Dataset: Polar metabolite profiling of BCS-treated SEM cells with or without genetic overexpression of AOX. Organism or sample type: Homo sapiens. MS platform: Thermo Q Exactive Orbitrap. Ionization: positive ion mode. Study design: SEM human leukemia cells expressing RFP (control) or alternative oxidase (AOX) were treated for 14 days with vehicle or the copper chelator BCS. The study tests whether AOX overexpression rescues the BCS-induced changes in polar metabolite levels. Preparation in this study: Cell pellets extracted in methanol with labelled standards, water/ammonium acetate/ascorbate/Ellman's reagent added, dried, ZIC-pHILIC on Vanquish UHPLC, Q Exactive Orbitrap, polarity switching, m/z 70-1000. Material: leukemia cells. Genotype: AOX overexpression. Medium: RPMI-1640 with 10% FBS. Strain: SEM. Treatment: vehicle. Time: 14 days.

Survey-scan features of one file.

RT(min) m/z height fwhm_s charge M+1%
7.51 456.160 5.8e4 9 - -
7.51 301.051 4.5e4 21 - -
7.51 708.504 4.4e4 41 - -
7.54 444.148 4.8e5 12 1 26
7.54 118.065 1.1e5 15 - -
7.54 202.180 9.2e4 111 - -
7.54 759.212 6.4e4 65 - -
7.54 281.139 4.5e4 48 - -
7.54 168.138 3.6e4 29 - -
7.56 147.044 4.7e5 14 - -
7.56 173.081 4.6e5 15 - -
7.56 122.096 4.6e5 262 1 13
7.56 144.096 3.2e5 12 - -
7.56 189.123 3.2e5 12 1 12
7.56 129.091 1.7e5 12 - -
7.56 453.171 7.4e4 8 - -
7.56 233.134 6.1e4 8 - -
7.56 431.382 5.6e4 47 - -
7.56 188.091 5.3e4 39 - -
7.56 190.101 4.8e4 8 - -
7.56 440.102 4.6e4 16 - -
7.56 207.017 4.4e4 26 - -
7.56 270.102 4.1e4 32 - -
7.56 789.610 3.7e4 20 - -
7.59 119.049 5.5e5 11 - -
7.59 262.091 2.4e5 14 - -
7.59 389.117 2.2e5 12 1 24
7.59 192.099 2.1e5 12 - -
7.59 192.115 1.8e5 6 - -
7.59 194.112 1.6e5 14 - -
7.59 91.054 1.2e5 20 - -
7.59 129.064 1.2e5 9 - -
7.59 155.070 1.2e5 27 - -
7.59 191.111 1.0e5 12 - -
7.59 182.088 9.8e4 6 - -
7.59 222.112 8.1e4 110 - -
7.59 98.077 7.9e4 11 - -
7.59 114.072 7.7e4 12 - -
7.59 139.018 6.5e4 47 - -
7.59 432.158 6.2e4 9 - -
